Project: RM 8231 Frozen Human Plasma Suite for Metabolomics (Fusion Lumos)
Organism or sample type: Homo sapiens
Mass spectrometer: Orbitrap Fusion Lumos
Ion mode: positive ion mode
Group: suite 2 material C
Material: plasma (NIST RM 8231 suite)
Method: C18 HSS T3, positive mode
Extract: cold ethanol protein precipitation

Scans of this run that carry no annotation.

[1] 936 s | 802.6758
60.0802|41,86.0957|200,124.9991|88,146.9810|76,184.0726|999,185.0759|167,186.0771|100

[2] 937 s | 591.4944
55.0538|57,57.0696|108,67.0536|81,67.0918|59,69.0695|95,71.0848|58,72.0326|50,81.0693|152,85.1003|59,86.0958|81,93.0695|90,95.0848|168,97.1003|61,104.1065|81,109.1002|80,120.9626|50,226.1084|62,313.2712|77,547.1456|52,591.4943|999

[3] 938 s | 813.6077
60.0803|44,86.0957|184,124.9991|98,184.0726|999,185.0759|230,186.0772|151

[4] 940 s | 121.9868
57.9343|999,59.9400|53,79.0535|48,94.0644|44,107.9708|158

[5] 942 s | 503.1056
67.0536|53,73.0462|281,75.1082|45,91.0567|252,149.0441|250,167.0546|561,186.0769|42,221.0837|44,239.0950|133,264.2679|355,265.2711|80,280.2615|124,281.0491|110,283.0297|62,299.0609|999,344.9757|281,349.1313|63,359.0272|122,367.1432|49,415.0365|130,455.0895|43

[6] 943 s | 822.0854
86.0957|270,124.9991|125,184.0726|999,185.0758|125

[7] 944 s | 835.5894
57.0695|47,71.0724|46,86.0957|437,87.0991|106,95.0850|42,124.9994|118,146.9810|400,147.9850|46,148.9856|64,184.0727|999,185.0759|109,652.5297|108

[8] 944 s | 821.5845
86.0958|248,124.9991|109,184.0727|999,185.0760|112

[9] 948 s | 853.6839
86.0957|210,104.1064|45,124.9991|126,184.0726|999,185.0759|109

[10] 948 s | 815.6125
60.0804|49,86.0958|205,87.0993|47,124.9992|72,184.0727|999,185.0759|260,186.0770|259,187.0800|98

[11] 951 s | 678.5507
86.0958|131,124.9991|57,184.0727|999,185.0760|413,186.0772|376,187.0801|54

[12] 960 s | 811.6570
86.0957|165,124.9991|84,146.9811|43,184.0727|999,185.0759|151

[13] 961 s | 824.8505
86.0957|298,124.9990|72,162.9549|128,184.0726|999

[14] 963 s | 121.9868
57.9344|999,59.9400|62,79.0536|43,94.0644|41,107.9708|149

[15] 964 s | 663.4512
57.0693|180,86.0956|92,327.0765|240,383.1392|529,439.2012|684,495.2635|999,551.3266|423,607.3887|144

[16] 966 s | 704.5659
86.0958|161,87.0992|50,124.9991|84,184.0727|999,185.0760|406,186.0772|337,187.0805|43

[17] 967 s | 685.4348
86.0957|181,87.0990|49,124.9990|98,184.0726|999,185.0759|280,186.0770|82,263.2557|56,685.4364|302

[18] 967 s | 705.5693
60.0803|44,86.0957|217,87.0991|75,124.9989|85,127.0034|42,184.0726|999,185.0759|490,186.0772|524,187.0800|124

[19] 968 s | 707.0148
60.0801|42,86.0957|173,87.0991|57,124.9992|73,184.0724|999,185.0756|271,186.0767|254,187.0795|105

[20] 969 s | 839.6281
86.0957|163,124.9991|88,184.0726|999,185.0759|245,186.0771|126

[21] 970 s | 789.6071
86.0957|206,87.0991|52,124.9990|95,184.0725|999,185.0757|325,186.0770|228

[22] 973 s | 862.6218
86.0960|111,124.9994|56,184.0727|577,252.2679|104,264.2675|999,282.2784|107,520.5056|72

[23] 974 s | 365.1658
56.9645|315,136.9211|287,154.9316|504,172.9422|999,186.9579|72,190.9527|613,204.9688|60,351.1506|129

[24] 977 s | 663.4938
57.0694|177,184.0722|67,327.0769|251,383.1394|423,439.2016|609,450.4860|41,495.2643|999,551.3273|316,607.3891|96,663.4928|582

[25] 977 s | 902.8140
86.0957|168,124.9990|106,184.0726|999

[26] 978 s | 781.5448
60.0804|44,86.0957|210,124.9991|88,184.0726|999,185.0759|279,186.0771|166

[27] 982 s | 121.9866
57.9344|999,59.9400|58,79.0536|60,94.0644|45,107.9708|150

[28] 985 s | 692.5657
86.0957|131,124.9990|67,184.0726|999,185.0759|368,186.0771|318,187.0800|46

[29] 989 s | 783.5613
60.0803|40,86.0958|202,87.0991|42,124.9991|86,184.0726|999,185.0760|237,186.0771|158

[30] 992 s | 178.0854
56.9642|86,84.9589|999,102.9695|112,124.0498|42,149.0227|157,163.0384|87

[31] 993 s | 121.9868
57.9343|999,59.9399|66,79.0535|45,107.9707|148

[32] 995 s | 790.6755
60.0803|40,86.0957|209,87.0992|55,124.9991|82,184.0726|999,185.0758|319,186.0771|254

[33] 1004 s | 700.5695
86.0959|156,124.9999|56,184.0727|999,264.2681|284,265.2716|237,333.2048|54

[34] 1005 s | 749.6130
86.0957|145,124.9991|77,146.9810|40,184.0726|999,185.0759|339,186.0771|251

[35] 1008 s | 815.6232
86.0957|184,124.9991|95,184.0726|999,185.0759|156,186.0771|83

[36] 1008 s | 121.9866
57.9344|999,59.9400|61,79.0536|54,94.0644|42,107.9708|160

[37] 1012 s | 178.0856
56.9644|90,84.9590|999,102.9695|112,124.0498|62,149.0224|178,163.0381|104

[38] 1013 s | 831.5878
71.0724|43,86.0957|339,104.1063|45,124.9991|143,163.0149|43,184.0726|999,185.0759|120,506.3614|46,528.3453|56

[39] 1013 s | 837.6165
60.0803|42,86.0958|195,124.9991|104,146.9810|83,184.0727|999,185.0761|127

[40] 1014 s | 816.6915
86.0958|166,124.9991|91,184.0727|999,185.0760|282,186.0771|187
